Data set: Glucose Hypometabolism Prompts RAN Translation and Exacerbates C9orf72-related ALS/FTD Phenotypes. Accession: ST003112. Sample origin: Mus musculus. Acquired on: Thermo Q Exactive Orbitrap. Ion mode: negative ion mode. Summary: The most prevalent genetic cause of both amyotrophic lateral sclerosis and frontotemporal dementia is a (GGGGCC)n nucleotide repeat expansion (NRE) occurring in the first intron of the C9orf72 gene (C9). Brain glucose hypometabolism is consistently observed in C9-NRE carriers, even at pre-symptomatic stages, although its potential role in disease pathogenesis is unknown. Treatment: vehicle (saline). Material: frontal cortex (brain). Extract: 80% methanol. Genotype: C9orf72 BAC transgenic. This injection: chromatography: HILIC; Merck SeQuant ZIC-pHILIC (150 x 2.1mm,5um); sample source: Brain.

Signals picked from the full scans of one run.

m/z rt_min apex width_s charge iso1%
125.047 12.57 2.4e4 62 - -
135.050 12.57 1.9e4 32 - -
130.014 12.57 1.7e4 28 - -
457.857 12.57 1.7e4 10 - -
303.053 12.59 7.1e4 8 - -
454.976 12.59 5.4e4 10 - -
291.028 12.59 3.1e4 22 - -
257.176 12.59 3.1e4 321 - -
91.029 12.59 2.9e4 66 - -
428.856 12.59 2.9e4 18 - -
138.031 12.59 2.3e4 49 - -
363.037 12.59 2.2e4 6 - -
206.030 12.59 2.0e4 10 - -
154.026 12.59 1.6e4 14 - -
157.087 12.61 5.2e4 325 - -
632.780 12.61 4.9e4 21 - -
458.853 12.61 4.5e4 25 - -
147.946 12.61 4.1e4 256 - -
572.789 12.61 2.6e4 22 - -
163.051 12.61 2.3e4 51 - -
193.953 12.61 2.3e4 26 - -
152.046 12.61 2.0e4 98 - -
185.118 12.61 1.9e4 47 - -
118.041 12.61 1.8e4 45 - -
121.004 12.61 1.5e4 14 - -
211.097 12.61 1.4e4 18 - -
534.804 12.63 6.1e4 23 - -
279.566 12.63 5.5e4 13 - -
197.895 12.63 3.5e4 23 - -
287.995 12.63 3.2e4 14 - -
238.892 12.63 2.9e4 27 - -
436.827 12.63 2.3e4 18 - -
112.023 12.63 2.0e4 46 - -
124.051 12.63 1.7e4 30 - -
219.175 12.66 5.4e4 8 - -
245.012 12.66 4.6e4 12 - -
250.145 12.66 4.1e4 74 - -
199.170 12.66 3.6e4 78 - -
286.963 12.66 3.1e4 13 - -
268.952 12.66 2.0e4 10 - -
366.929 12.66 1.9e4 5 - -
296.978 12.66 1.7e4 13 - -
170.997 12.68 1.6e5 53 - -
259.012 12.68 2.3e4 9 - -
432.856 12.70 9.5e4 25 - -
474.812 12.70 6.2e4 18 - -
412.869 12.70 2.0e4 34 - -
518.819 12.70 1.7e4 11 - -
654.763 12.70 1.5e4 8 - -
266.967 12.72 7.7e4 27 - -
434.864 12.72 4.9e4 25 - -
532.841 12.72 4.6e4 22 - -
378.886 12.72 2.8e4 28 - -
128.030 12.72 2.4e4 16 - -
172.025 12.72 2.4e4 39 - -
199.001 12.72 2.3e4 21 - -
336.876 12.72 2.0e4 27 - -
484.987 12.72 2.0e4 8 - -
396.842 12.72 1.9e4 13 - -
244.022 12.72 1.6e4 9 - -
426.914 12.72 1.5e4 16 - -
574.797 12.72 1.5e4 14 - -
454.838 12.74 5.2e4 20 - -
284.267 12.74 2.4e4 49 - -
155.008 12.74 1.4e4 29 - -
352.890 12.77 1.4e5 20 - -
128.040 12.77 2.4e4 16 - -
149.945 12.77 2.0e4 38 - -
205.035 12.77 1.7e4 30 - -
111.028 12.77 1.5e4 17 - -
201.113 12.77 1.4e4 7 - -
335.879 12.79 3.3e4 24 - -
133.040 12.79 1.9e4 53 - -
129.032 12.79 1.5e4 8 - -
215.056 12.79 1.3e4 13 - -
160.025 12.81 1.4e5 13 - -
208.018 12.81 5.5e4 44 - -
256.910 12.81 5.4e4 25 - -
446.976 12.81 3.7e4 12 - -
393.856 12.81 3.3e4 20 - -
412.857 12.81 2.9e4 17 - -
436.802 12.81 2.0e4 16 - -
438.853 12.81 1.5e4 16 - -
435.119 12.83 1.0e5 15 1 19
331.984 12.83 4.7e4 20 - -
241.059 12.83 3.3e4 34 - -
472.822 12.83 2.8e4 18 - -
314.065 12.83 2.5e4 14 - -
395.845 12.83 2.5e4 18 - -
193.014 12.83 2.4e4 33 - -
430.867 12.83 1.9e4 11 - -
410.867 12.85 8.9e4 17 - -
222.008 12.85 3.9e4 15 - -
454.813 12.85 3.9e4 20 - -
119.031 12.85 2.8e4 13 - -
328.937 12.85 2.1e4 21 - -
514.780 12.85 1.8e4 13 - -
175.061 12.85 1.4e4 20 - -
332.890 12.88 1.2e5 21 - -
319.043 12.88 1.2e5 13 - -
404.053 12.88 5.0e4 35 - -
358.887 12.88 3.7e4 25 - -
452.824 12.88 2.8e4 17 - -
330.953 12.88 2.8e4 20 - -
417.020 12.88 2.8e4 12 - -
119.069 12.88 2.3e4 309 - -
152.996 12.88 1.9e4 170 - -
532.790 12.88 1.3e4 9 - -
236.903 12.90 1.9e5 25 - -
272.924 12.90 8.5e4 22 - -
255.913 12.90 8.1e4 22 - -
296.869 12.90 7.2e4 21 - -
274.872 12.90 3.2e4 25 - -
476.820 12.90 1.9e4 17 - -
142.998 12.90 1.4e4 9 - -
97.029 12.90 1.4e4 23 - -
374.846 12.92 1.8e5 18 1 14
392.857 12.92 1.6e5 18 - -
350.901 12.92 8.7e4 18 - -
315.879 12.92 8.5e4 18 - -
316.876 12.92 5.4e4 20 - -
434.813 12.92 4.9e4 17 - -
390.954 12.92 4.0e4 21 - -
470.834 12.92 3.9e4 17 - -
346.948 12.92 3.3e4 22 - -
256.917 12.92 3.3e4 24 - -
202.943 12.92 3.3e4 26 - -
220.046 12.92 3.0e4 9 - -
190.036 12.92 2.6e4 18 - -
488.845 12.92 1.6e4 11 - -
111.045 12.92 1.5e4 17 - -
468.932 12.92 1.5e4 9 - -
122.025 12.94 1.6e5 17 - -
235.913 12.94 4.0e4 16 - -
523.057 12.94 3.0e4 13 - -
229.954 12.94 2.7e4 22 - -
313.004 12.94 2.1e4 17 - -
456.846 12.94 2.0e4 24 - -
143.021 12.94 1.7e4 35 - -
352.861 12.94 1.4e4 8 - -
426.889 12.96 7.1e4 14 1 22
175.946 12.96 5.9e4 22 - -
276.895 12.96 4.5e4 22 - -
280.909 12.96 3.2e4 33 - -
161.009 12.96 2.8e4 20 - -
236.910 12.96 2.7e4 14 - -
396.854 12.96 2.4e4 27 - -
176.951 12.96 1.9e4 14 - -
512.790 12.96 1.8e4 15 - -
139.999 12.96 1.8e4 21 - -
333.890 12.96 1.8e4 12 - -
348.912 12.99 1.6e5 13 1 17
240.018 12.99 1.6e5 11 - -
390.868 12.99 1.1e5 16 1 19
408.879 12.99 1.1e5 14 1 20
313.890 12.99 6.1e4 14 - -
298.931 12.99 5.6e4 25 - -
272.883 12.99 4.6e4 20 - -
372.857 12.99 4.5e4 12 - -
356.861 12.99 4.5e4 26 - -
356.898 12.99 4.2e4 17 - -
486.856 12.99 2.9e4 13 - -
154.947 12.99 1.7e4 13 - -
366.974 12.99 1.5e4 7 - -
194.906 13.01 1.1e5 21 - -
253.924 13.01 8.5e4 17 - -
388.966 13.01 5.7e4 13 - -
254.920 13.01 5.3e4 17 - -
270.935 13.01 4.7e4 16 - -
294.880 13.01 4.4e4 16 - -
88.988 13.01 4.1e4 54 - -
299.863 13.01 3.2e4 38 - -
278.920 13.01 3.1e4 22 - -
468.845 13.01 2.5e4 13 - -
284.947 13.01 2.3e4 8 - -
390.981 13.01 2.2e4 18 - -
450.836 13.01 1.9e4 16 - -
504.867 13.01 1.9e4 12 - -
242.991 13.01 1.9e4 5 - -
135.056 13.01 1.8e4 9 - -
232.925 13.01 1.7e4 12 - -
148.040 13.01 1.7e4 31 - -
187.061 13.01 1.7e4 28 - -
195.906 13.01 1.6e4 12 - -
217.071 13.01 1.3e4 20 - -
336.887 13.03 6.4e4 31 - -
398.955 13.03 5.7e4 9 - -
128.039 13.03 4.5e4 20 - -
200.943 13.03 3.8e4 23 - -
492.954 13.03 3.0e4 5 - -
380.869 13.03 2.0e4 16 - -
119.001 13.03 1.8e4 17 - -
414.977 13.05 7.4e4 9 - -
163.025 13.05 5.0e4 70 - -
271.034 13.05 2.4e4 20 - -
308.072 13.05 2.0e4 25 - -
245.012 13.05 1.8e4 10 - -
127.997 13.05 1.3e4 32 - -
307.151 13.07 2.3e4 21 - -
123.045 13.07 2.0e4 66 - -
449.034 13.07 1.6e4 5 - -
294.905 13.07 1.5e4 17 - -
308.968 13.09 6.2e4 22 - -
519.994 13.09 2.2e4 15 - -
336.898 13.09 1.7e4 10 - -
121.041 13.09 1.6e4 18 - -
223.082 13.09 1.6e4 35 - -
119.041 13.09 1.5e4 17 - -
440.028 13.12 4.0e4 23 - -
601.968 13.12 1.9e4 6 - -
111.028 13.12 1.5e4 22 - -
202.026 13.12 1.4e4 6 - -
460.028 13.14 1.6e5 14 1 12
272.947 13.14 1.1e5 22 - -
315.957 13.14 5.2e4 20 - -
579.986 13.14 3.2e4 13 - -
247.166 13.14 2.6e4 20 - -
185.057 13.14 2.4e4 38 - -
126.056 13.14 2.4e4 291 - -
190.051 13.14 1.3e4 9 - -
482.009 13.16 6.5e4 14 - -
171.103 13.16 5.2e4 319 - -
209.009 13.16 4.5e4 23 - -
87.045 13.16 3.0e4 61 - -
115.051 13.16 2.4e4 315 - -
188.056 13.16 1.8e4 31 - -
160.040 13.16 1.7e4 10 - -
121.004 13.16 1.7e4 13 - -
466.036 13.16 1.7e4 9 - -
384.032 13.18 8.9e4 14 - -
127.004 13.18 6.2e4 40 - -
725.109 13.18 2.7e4 8 - -
145.087 13.18 2.4e4 185 - -
203.023 13.18 2.3e4 36 - -
138.031 13.18 2.0e4 11 - -
325.041 13.18 2.0e4 14 - -
140.046 13.18 1.8e4 129 - -
199.097 13.18 1.5e4 13 - -
168.991 13.20 1.3e5 15 - -
267.035 13.20 7.2e4 11 - -
464.946 13.20 6.9e4 9 1 30
238.977 13.20 5.0e4 13 - -
289.017 13.20 3.9e4 9 - -
303.012 13.20 3.8e4 13 - -
159.010 13.20 3.7e4 13 - -
215.017 13.20 3.5e4 10 - -
472.908 13.20 3.3e4 11 - -
152.072 13.20 3.0e4 288 - -
167.046 13.20 2.7e4 301 - -
503.991 13.20 2.3e4 9 - -
163.015 13.20 1.9e4 76 - -
348.025 13.20 1.9e4 9 - -
189.030 13.20 1.9e4 13 - -
128.010 13.20 1.7e4 13 - -
394.930 13.22 8.6e4 20 - -
349.021 13.22 7.4e4 9 - -
72.993 13.22 5.9e4 24 - -
132.804 13.22 5.7e4 11 - -
133.225 13.22 5.6e4 13 - -
393.044 13.22 5.0e4 13 - -
144.038 13.22 1.6e4 15 - -
89.023 13.24 6.1e4 13 - -
252.973 13.24 5.8e4 11 - -
128.072 13.24 2.3e4 34 - -
152.035 13.26 6.7e4 354 - -
168.030 13.26 3.1e4 326 - -
110.036 13.26 3.0e4 122 - -
96.987 13.26 2.4e4 8 - -
176.035 13.26 2.0e4 316 - -
171.030 13.26 2.0e4 11 - -
356.999 13.28 8.9e4 18 - -
391.946 13.28 7.9e4 22 - -
535.037 13.28 5.0e4 18 - -
536.068 13.28 4.9e4 10 - -
132.996 13.28 3.4e4 14 - -
685.006 13.28 3.1e4 13 - -
222.007 13.28 2.6e4 11 - -
135.050 13.28 2.0e4 55 - -
469.923 13.28 1.8e4 17 - -
103.059 13.28 1.7e4 15 - -
128.074 13.28 1.5e4 44 - -
89.002 13.28 1.5e4 10 - -
122.025 13.31 1.8e5 38 - -
133.053 13.31 1.2e5 5 - -
470.920 13.31 6.3e4 23 1 28
587.029 13.31 5.4e4 12 - -
133.030 13.31 2.9e4 6 - -
416.966 13.31 2.3e4 18 - -
378.981 13.31 1.9e4 13 - -
189.051 13.31 1.8e4 6 - -
706.988 13.31 1.8e4 6 - -
194.997 13.31 1.7e4 12 - -
187.061 13.31 1.7e4 51 - -
101.035 13.31 1.6e4 31 - -
262.093 13.31 1.4e4 9 - -
306.979 13.33 4.9e4 26 - -
119.030 13.33 3.1e4 18 - -
462.934 13.33 2.1e4 17 - -
96.966 13.33 1.9e4 13 - -
130.015 13.33 1.6e4 8 - -
167.002 13.33 1.6e4 17 - -
205.035 13.33 1.4e4 10 - -
141.092 13.33 1.4e4 10 - -
218.006 13.33 1.3e4 9 - -
235.991 13.35 2.0e5 28 - -
384.957 13.35 9.4e4 17 1 22
115.007 13.35 4.1e4 21 - -
210.008 13.35 4.0e4 13 - -
357.070 13.35 4.0e4 13 - -
188.020 13.35 1.8e4 12 - -
220.082 13.35 1.7e4 23 - -
315.879 13.35 1.6e4 17 - -
254.936 13.35 1.4e4 8 - -
114.999 13.37 3.7e4 17 - -
133.056 13.37 2.8e4 10 - -
332.976 13.37 2.7e4 16 - -
349.054 13.37 1.8e4 6 - -
166.975 13.39 5.5e4 10 - -
276.895 13.39 3.0e4 37 - -
172.970 13.39 1.3e4 19 - -
182.997 13.41 8.7e4 13 - -
125.900 13.41 6.1e4 21 - -
157.014 13.41 3.0e4 27 - -
404.053 13.41 2.3e4 41 - -
256.950 13.41 2.2e4 55 - -
408.891 13.41 2.2e4 35 - -
272.924 13.41 1.9e4 25 - -
380.869 13.41 1.8e4 20 - -
255.913 13.41 1.5e4 13 - -
129.032 13.41 1.4e4 9 - -
480.828 13.41 1.4e4 9 - -
151.026 13.41 1.3e4 12 - -
113.036 13.44 4.6e4 321 - -
236.903 13.44 3.2e4 23 - -
504.867 13.44 2.1e4 36 - -
416.864 13.44 1.7e4 41 - -
154.026 13.44 1.6e4 10 - -
468.845 13.46 1.6e4 18 - -
160.040 13.46 1.5e4 12 - -
195.030 13.48 3.2e4 55 - -
338.887 13.48 2.7e4 46 - -
138.031 13.48 2.0e4 10 - -
742.068 13.48 2.0e4 8 - -
450.948 13.48 1.5e4 50 - -
373.065 13.50 1.3e5 10 - -
314.880 13.50 1.2e5 24 - -
146.009 13.50 7.6e4 12 - -
415.022 13.50 3.7e4 9 - -
278.921 13.50 3.3e4 46 - -
257.078 13.50 2.4e4 9 - -
143.046 13.50 1.9e4 253 - -
392.857 13.50 1.9e4 16 - -
274.872 13.50 1.8e4 36 - -
234.158 13.50 1.7e4 21 - -
402.995 13.52 7.5e4 13 - -
189.004 13.52 5.4e4 14 - -
297.070 13.52 4.9e4 12 - -
294.880 13.52 3.6e4 38 - -
395.047 13.52 2.8e4 9 - -
260.910 13.52 2.2e4 63 - -
190.036 13.52 1.3e4 10 - -
348.912 13.54 1.8e5 40 - -
260.976 13.54 5.5e4 77 - -
318.094 13.54 5.0e4 12 - -
505.988 13.54 3.4e4 25 - -
372.857 13.54 3.3e4 36 - -
332.890 13.54 2.3e4 20 - -
374.846 13.54 2.1e4 27 - -
204.938 13.54 1.6e4 14 - -
486.855 13.57 2.5e4 36 - -
350.909 13.57 2.2e4 37 - -
96.960 13.57 2.1e4 46 - -
176.951 13.57 1.7e4 34 - -
408.879 13.59 9.0e4 41 - -
426.889 13.59 7.5e4 40 1 23
225.985 13.59 4.5e4 14 - -
356.898 13.59 4.1e4 47 - -
176.944 13.59 3.5e4 45 - -
119.030 13.59 3.0e4 8 - -
390.868 13.61 8.2e4 38 1 22
89.023 13.61 5.8e4 16 - -
313.890 13.61 5.4e4 40 - -
432.987 13.61 3.9e4 12 - -
341.025 13.61 3.2e4 12 - -
492.954 13.61 2.4e4 12 - -
510.965 13.61 2.3e4 11 - -
262.076 13.61 2.1e4 9 - -
378.981 13.61 2.1e4 12 - -
371.974 13.61 1.8e4 45 - -
160.025 13.63 1.0e5 33 - -
414.977 13.63 9.7e4 13 - -
331.901 13.63 6.5e4 40 - -
235.913 13.63 4.2e4 40 - -
125.900 13.63 4.0e4 15 - -
481.050 13.63 3.9e4 15 - -
318.989 13.63 2.5e4 12 - -
200.986 13.63 1.9e4 30 - -
171.030 13.63 1.4e4 8 - -
231.949 13.63 1.4e4 32 - -
243.062 13.65 6.3e4 12 - -
